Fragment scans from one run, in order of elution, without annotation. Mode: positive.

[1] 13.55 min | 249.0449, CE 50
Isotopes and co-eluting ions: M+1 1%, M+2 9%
m/z (Th): 76.0381,77.0097,77.0273,108.0917,124.0185,126.0342,153.0528,155.9906,207.2313
height: 6,67,100,6,89,28,7,49,6

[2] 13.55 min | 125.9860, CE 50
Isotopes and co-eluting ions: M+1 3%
m/z (Th): 41.4971,43.4001,49.4923,52.6692,64.2699,66.5276,75.1445,84.9598
height: 33,32,34,40,45,36,40,100

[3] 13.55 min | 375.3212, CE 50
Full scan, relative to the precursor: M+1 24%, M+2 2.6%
m/z (Th): 94.6518,101.7415,116.2141,145.4678,313.0860
height: 81,94,93,91,100

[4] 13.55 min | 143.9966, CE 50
m/z (Th): 62.0329,64.0205,72.0807,116.0897,133.8775
height: 45,43,100,41,48

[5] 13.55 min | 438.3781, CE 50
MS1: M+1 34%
m/z (Th): 237.0596,425.4653
height: 98,100

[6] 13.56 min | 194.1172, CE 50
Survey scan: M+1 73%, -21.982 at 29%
m/z (Th): 58.0653,107.0494,135.0442,176.0742,194.1171
height: 20,23,100,7,44

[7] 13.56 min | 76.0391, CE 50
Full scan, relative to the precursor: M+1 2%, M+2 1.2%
m/z (Th): 49.7266,49.9061,50.9451,53.7227,58.5910,67.5103,71.5259,76.0395
height: 39,36,43,38,42,36,40,100

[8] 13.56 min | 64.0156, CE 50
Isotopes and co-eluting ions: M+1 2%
m/z (Th): 49.9792
height: 100

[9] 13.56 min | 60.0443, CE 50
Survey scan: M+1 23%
m/z (Th): 42.0337,43.0178,47.0068,60.0443
height: 2,38,1,100

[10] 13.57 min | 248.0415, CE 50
m/z (Th): 50.9164,108.9319,136.1504
height: 86,100,83

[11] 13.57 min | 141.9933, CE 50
m/z (Th): 43.2610,45.9383,100.9666
height: 87,100,99

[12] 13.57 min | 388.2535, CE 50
m/z (Th): 138.9128,174.9470,205.8511,231.0335,239.8239
height: 93,81,98,100,80

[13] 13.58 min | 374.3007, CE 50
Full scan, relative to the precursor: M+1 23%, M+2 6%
m/z (Th): 50.7121,53.1980,56.8793,208.5363,229.7100
height: 79,94,81,100,79

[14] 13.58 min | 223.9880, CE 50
m/z (Th): 57.1978,57.5437,60.4640,65.4330,86.3492,137.1156,163.6183,178.3768
height: 80,85,76,79,89,87,86,100

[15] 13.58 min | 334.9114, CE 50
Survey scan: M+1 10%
m/z (Th): 54.1474,94.3639,185.9484,221.0999,227.6020,298.6402,306.0169
height: 89,91,95,87,100,90,92

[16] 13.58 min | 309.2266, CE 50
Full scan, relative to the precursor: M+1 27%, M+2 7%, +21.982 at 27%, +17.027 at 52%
m/z (Th): 59.0493,62.7552,79.9917,131.6125,145.4135,159.5079,306.3316
height: 100,57,52,54,48,47,48

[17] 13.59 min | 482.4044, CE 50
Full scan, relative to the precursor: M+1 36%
m/z (Th): 83.0327,223.7935,341.0991,395.2022
height: 99,100,91,90

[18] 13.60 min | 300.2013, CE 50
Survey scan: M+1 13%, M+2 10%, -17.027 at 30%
m/z (Th): 52.1147,63.3706,94.1626,102.5533,141.3096,197.6014,246.4942,255.0292,265.0603,271.7405
height: 74,91,93,83,86,100,81,83,84,75

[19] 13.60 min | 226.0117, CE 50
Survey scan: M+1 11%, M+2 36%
m/z (Th): 58.7864,68.5505,183.9883
height: 89,100,100

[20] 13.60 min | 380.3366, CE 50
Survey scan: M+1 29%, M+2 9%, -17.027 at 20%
m/z (Th): 69.4549,89.5717,108.5105,150.0743,228.4277,253.8395,279.9211
height: 91,88,100,81,98,97,81

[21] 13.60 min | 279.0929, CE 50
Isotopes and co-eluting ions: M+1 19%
m/z (Th): 62.3319,82.3233
height: 100,75

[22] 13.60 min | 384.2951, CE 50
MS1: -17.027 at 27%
m/z (Th): 55.0436,98.3453,164.8661,286.1485
height: 91,93,100,94

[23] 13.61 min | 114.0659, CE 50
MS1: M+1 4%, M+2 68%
m/z (Th): 44.0494,49.0258,72.0808,114.0659
height: 95,11,15,100

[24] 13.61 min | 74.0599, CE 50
m/z (Th): 46.0651,74.0600
height: 100,9

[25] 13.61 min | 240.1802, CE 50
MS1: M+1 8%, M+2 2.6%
m/z (Th): 71.6054,86.9931,113.7613,168.5209
height: 83,89,100,100

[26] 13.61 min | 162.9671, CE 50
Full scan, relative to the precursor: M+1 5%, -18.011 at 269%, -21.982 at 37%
m/z (Th): 52.0875,90.4838,128.9899
height: 89,85,100

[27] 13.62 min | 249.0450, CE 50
m/z (Th): 77.0276,124.0187,126.0337,155.9911
height: 76,100,27,41

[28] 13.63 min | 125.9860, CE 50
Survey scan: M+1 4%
m/z (Th): 47.3877,84.9596,87.7272,91.6069
height: 55,100,48,59

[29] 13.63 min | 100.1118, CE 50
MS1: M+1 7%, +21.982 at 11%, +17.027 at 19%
m/z (Th): 55.0542,100.1121
height: 15,100

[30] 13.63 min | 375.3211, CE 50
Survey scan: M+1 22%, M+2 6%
m/z (Th): 50.9986,103.5351,216.1206
height: 97,85,100

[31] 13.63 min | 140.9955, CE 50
m/z (Th): 58.9327,82.8655,116.9713,117.9700
height: 71,36,37,100

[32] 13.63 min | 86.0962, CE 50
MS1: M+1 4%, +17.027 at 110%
m/z (Th): 40.7123,86.0967
height: 22,100

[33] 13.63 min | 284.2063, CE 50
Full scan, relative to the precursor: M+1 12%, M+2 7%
m/z (Th): 55.1059,57.1511,72.3461,94.7926,94.8047
height: 78,88,100,93,93

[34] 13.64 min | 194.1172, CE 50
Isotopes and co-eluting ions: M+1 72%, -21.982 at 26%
m/z (Th): 58.0651,107.0491,135.0439,194.1174
height: 36,26,100,61

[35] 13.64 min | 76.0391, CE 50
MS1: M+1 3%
m/z (Th): 63.4536,65.7850,67.3370,70.7490,76.0393
height: 52,44,48,44,100

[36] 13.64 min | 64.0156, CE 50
m/z (Th): 44.9241,60.1336
height: 100,71

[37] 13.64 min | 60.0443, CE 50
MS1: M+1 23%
m/z (Th): 42.0338,43.0178,56.0326,60.0443
height: 2,34,1,100

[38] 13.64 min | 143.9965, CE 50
m/z (Th): 48.4471,59.2616,72.0807,79.7945,81.5542,90.1133,96.1696,127.2943
height: 44,42,100,40,39,35,46,39

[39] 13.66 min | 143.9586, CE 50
m/z (Th): 43.7042,45.6566,45.9832,48.7472,57.9207,58.1072,58.8861,72.0807,105.5193,106.8108
height: 50,41,32,33,34,34,38,100,44,44

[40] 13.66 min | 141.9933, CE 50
m/z (Th): 48.7250,70.2194,94.3114,100.9665,112.1600
height: 100,98,90,87,95

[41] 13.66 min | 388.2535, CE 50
m/z (Th): 52.6821,58.0261,122.1868,242.9167,308.2915
height: 97,78,88,100,94

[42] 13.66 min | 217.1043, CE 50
m/z (Th): 73.9104,77.3270,104.2377,117.9259,133.5233,150.6845,153.6498,217.1029
height: 74,72,77,74,76,100,91,94

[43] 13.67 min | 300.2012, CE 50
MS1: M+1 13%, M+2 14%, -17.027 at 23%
m/z (Th): 58.0177,74.0144,89.0596,153.9143,159.8046,184.1050,200.0052,203.0098,253.0211,266.7614
height: 91,89,100,93,99,88,96,99,89,95

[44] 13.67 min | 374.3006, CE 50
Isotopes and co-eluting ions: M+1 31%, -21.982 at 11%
m/z (Th): 141.8739,284.5773
height: 86,100

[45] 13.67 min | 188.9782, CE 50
m/z (Th): 45.4324,47.6963,49.1646,118.7238
height: 92,96,97,100

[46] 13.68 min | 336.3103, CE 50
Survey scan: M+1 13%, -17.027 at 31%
m/z (Th): 55.9870,71.0594,86.0921,119.1127
height: 87,79,100,84

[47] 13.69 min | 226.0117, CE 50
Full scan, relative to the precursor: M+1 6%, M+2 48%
m/z (Th): 51.6587,59.7380,92.9754,168.9271
height: 100,84,81,78

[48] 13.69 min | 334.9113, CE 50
m/z (Th): 54.8570,59.4931,67.0401,95.0707,102.6356,113.3061,119.7044,126.0501,162.4027
height: 100,98,88,93,96,94,85,90,99

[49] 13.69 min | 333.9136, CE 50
m/z (Th): 58.0651,61.9043,91.0544,92.0574,107.9358,198.2523,232.8115
height: 83,36,100,48,34,33,32

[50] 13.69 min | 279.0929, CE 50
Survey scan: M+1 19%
m/z (Th): 51.1694,78.1914,88.3679,94.8050,98.3955,112.0939,252.4336,279.0927
height: 48,56,54,61,49,51,51,100

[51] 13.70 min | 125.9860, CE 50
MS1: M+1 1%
m/z (Th): 52.0735,59.2111,84.9597
height: 44,48,100

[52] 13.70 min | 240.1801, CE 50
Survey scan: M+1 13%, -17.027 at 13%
m/z (Th): 54.5044,181.2568,236.2661
height: 93,100,97

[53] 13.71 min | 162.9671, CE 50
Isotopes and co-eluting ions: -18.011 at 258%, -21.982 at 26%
m/z (Th): 45.2572,46.2841,70.4244,90.4346,95.3373,105.3296
height: 86,83,100,89,98,86

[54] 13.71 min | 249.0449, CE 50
m/z (Th): 62.4529,74.7658,81.7580,85.9008,105.4994,167.7763,182.2893,186.3847,214.5303,228.4154
height: 85,95,90,90,89,100,95,91,81,91

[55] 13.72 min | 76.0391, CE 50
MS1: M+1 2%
m/z (Th): 46.5719,46.5817,46.6612,76.0396
height: 37,37,38,100

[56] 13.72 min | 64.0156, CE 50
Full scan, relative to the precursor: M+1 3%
m/z (Th): 40.4671,44.8031,50.3689
height: 97,93,100

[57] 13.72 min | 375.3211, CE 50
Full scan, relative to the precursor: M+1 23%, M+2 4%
m/z (Th): 59.6460,62.6157,142.9675,155.2863,230.6140,302.8506
height: 94,82,86,86,89,100

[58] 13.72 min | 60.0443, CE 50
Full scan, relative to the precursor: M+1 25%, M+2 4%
m/z (Th): 42.0338,43.0178,60.0444
height: 2,31,100

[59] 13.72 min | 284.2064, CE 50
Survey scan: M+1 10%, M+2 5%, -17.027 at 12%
m/z (Th): 54.2375,58.8161,68.4167,116.2878,129.8313,135.4307,148.3193
height: 76,83,100,85,73,80,91

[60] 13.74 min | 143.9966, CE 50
m/z (Th): 57.7613,60.8302,72.0808,87.2604,100.5655
height: 34,33,100,35,34

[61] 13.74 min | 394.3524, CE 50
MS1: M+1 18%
m/z (Th): 72.3055,72.9288,111.6439,238.1561
height: 100,94,93,99

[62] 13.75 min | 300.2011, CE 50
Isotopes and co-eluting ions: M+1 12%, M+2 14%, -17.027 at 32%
m/z (Th): 52.1436,54.2729,61.7621,79.0809,81.5849,182.8198
height: 100,69,69,72,68,77

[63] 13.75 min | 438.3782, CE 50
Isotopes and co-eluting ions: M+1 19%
m/z (Th): 156.1735,242.8194,254.9078,274.8958
height: 77,100,85,91

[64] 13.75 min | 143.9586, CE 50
m/z (Th): 40.8375,72.0808,115.7330
height: 40,100,35

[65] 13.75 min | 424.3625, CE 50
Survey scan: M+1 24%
m/z (Th): 58.9230,90.2117,91.1453,95.0865,117.2999,135.7054,145.6368
height: 85,70,68,100,66,70,70

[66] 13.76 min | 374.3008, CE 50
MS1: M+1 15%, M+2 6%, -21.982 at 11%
m/z (Th): 70.5154,85.3928,88.1698,110.0898,113.9649,175.8779
height: 92,88,93,89,92,100

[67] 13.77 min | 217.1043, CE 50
m/z (Th): 53.7039,57.8117,181.4114,217.1031
height: 84,100,92,99

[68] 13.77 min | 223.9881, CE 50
m/z (Th): 59.3883,67.4643,74.6580,80.4776,87.1737,118.6353,118.7415,123.4220,185.7223
height: 87,91,91,100,86,87,92,82,76

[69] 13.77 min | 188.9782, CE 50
m/z (Th): 52.1372,55.3487,181.8466
height: 100,94,81

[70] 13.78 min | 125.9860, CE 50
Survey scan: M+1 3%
m/z (Th): 43.0655,49.9516,84.9598,108.0435
height: 60,55,100,74

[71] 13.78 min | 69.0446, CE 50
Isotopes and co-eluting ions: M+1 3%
m/z (Th): 45.3963,69.0447
height: 9,100

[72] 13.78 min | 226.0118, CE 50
m/z (Th): 68.1176,85.6618,88.7038,113.9544,117.7525,119.0139
height: 100,88,98,89,94,100

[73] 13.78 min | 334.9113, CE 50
m/z (Th): 75.4166,118.8733,122.0550
height: 74,100,89

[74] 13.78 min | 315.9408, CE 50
m/z (Th): 55.8572,57.7908,65.9635,75.5340,81.7521,94.4746,96.6048,149.9662,209.6772
height: 93,81,81,90,87,89,75,100,83

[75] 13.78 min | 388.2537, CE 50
m/z (Th): 73.8312,89.0596,349.4510
height: 91,87,100

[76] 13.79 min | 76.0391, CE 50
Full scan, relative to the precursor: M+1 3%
m/z (Th): 47.6523,61.9310,76.0391
height: 45,40,100

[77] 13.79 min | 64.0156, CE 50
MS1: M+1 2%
m/z (Th): 45.0595,51.7727,51.8905
height: 85,100,81

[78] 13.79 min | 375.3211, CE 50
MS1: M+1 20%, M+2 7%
m/z (Th): 55.6856,75.5958,80.3553,89.9009,93.5678,128.2357,129.0432
height: 70,72,67,66,100,83,71

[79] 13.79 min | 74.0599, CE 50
m/z (Th): 46.0651,74.0602
height: 100,11

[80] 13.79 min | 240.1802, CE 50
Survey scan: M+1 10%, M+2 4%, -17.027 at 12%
m/z (Th): 53.3884,70.0248,110.9449,129.9423,186.4934
height: 74,82,75,100,86

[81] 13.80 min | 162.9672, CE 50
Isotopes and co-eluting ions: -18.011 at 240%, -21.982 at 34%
m/z (Th): 45.9035,50.7668,51.4943,54.0076,54.2764,62.4837,66.2036,66.2175,104.9280
height: 88,77,78,70,100,94,91,79,92

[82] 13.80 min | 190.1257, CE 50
m/z (Th): 48.1695,57.0701,66.2635,67.7415,78.0005,103.5804,190.1277
height: 60,85,57,70,75,63,100

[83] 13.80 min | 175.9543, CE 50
m/z (Th): 49.0500,57.0467,59.8768,66.4036,67.9432,71.3839,75.6608,80.1407
height: 84,89,80,86,83,84,98,100

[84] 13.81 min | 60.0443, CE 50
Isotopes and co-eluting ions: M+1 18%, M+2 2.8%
m/z (Th): 42.0338,43.0178,60.0443
height: 3,33,100

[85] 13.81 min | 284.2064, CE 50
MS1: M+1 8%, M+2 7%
m/z (Th): 55.3953,59.2757,59.8609,71.1423,89.0605,96.5386,115.2735
height: 87,90,92,93,100,80,94

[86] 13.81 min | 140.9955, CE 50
m/z (Th): 43.9368,58.9326,116.9712,117.9696
height: 47,86,46,100

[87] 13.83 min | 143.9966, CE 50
m/z (Th): 41.0971,47.1265,51.4987,59.8758,72.0808,78.9004,113.0185
height: 48,48,50,45,100,51,40

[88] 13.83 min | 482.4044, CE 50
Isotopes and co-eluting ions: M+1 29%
m/z (Th): 56.2471,59.4141,60.2351,90.1193,130.5890,172.4379
height: 95,86,100,80,93,99

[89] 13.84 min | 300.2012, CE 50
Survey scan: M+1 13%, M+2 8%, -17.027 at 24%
m/z (Th): 146.3758,148.1563,172.5686,201.3297
height: 100,71,83,80

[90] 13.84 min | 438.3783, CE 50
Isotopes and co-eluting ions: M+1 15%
m/z (Th): 60.8199,93.6040,94.2729,94.7349,94.8268,121.8724
height: 84,95,100,77,76,89

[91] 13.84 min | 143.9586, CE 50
m/z (Th): 43.7928,46.1362,49.5307,57.7981,59.9371,65.4894,70.9022,72.0810,102.4595
height: 59,69,61,60,58,68,59,100,66

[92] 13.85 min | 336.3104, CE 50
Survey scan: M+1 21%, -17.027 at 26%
m/z (Th): 65.1715,74.1146,82.5146,181.6813,205.9415
height: 82,75,87,100,76

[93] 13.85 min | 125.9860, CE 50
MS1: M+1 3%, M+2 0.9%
m/z (Th): 48.4896,64.2555,71.4769,84.9600,88.6996
height: 29,28,24,100,24

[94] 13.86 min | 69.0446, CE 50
m/z (Th): 43.4514,44.6268,48.2112,56.6580,61.4481,69.0446
height: 10,8,8,9,9,100

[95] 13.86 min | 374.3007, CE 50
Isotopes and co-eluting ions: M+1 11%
m/z (Th): 60.4114,60.5346,63.4512,87.7184,98.8340,116.9212,121.4069,127.1787,150.6667,282.6724
height: 97,95,82,83,85,82,95,92,100,87

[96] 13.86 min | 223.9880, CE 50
m/z (Th): 51.0296,63.8254,97.4327,134.9474
height: 82,91,100,95

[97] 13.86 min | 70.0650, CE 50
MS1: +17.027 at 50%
m/z (Th): 61.0271,70.0652
height: 22,100

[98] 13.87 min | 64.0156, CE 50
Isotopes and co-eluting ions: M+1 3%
m/z (Th): 47.6647,48.5737,52.7895,61.5864
height: 96,100,92,99

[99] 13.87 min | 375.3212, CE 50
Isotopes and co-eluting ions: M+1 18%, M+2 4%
m/z (Th): 64.1694,77.3842,88.6924
height: 83,77,100

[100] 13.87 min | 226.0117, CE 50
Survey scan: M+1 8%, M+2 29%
m/z (Th): 113.9140,126.1472,167.9407,204.1013
height: 94,90,91,100

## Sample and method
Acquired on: Thermo Orbitrap Exploris 240
Run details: run type: blank
Study: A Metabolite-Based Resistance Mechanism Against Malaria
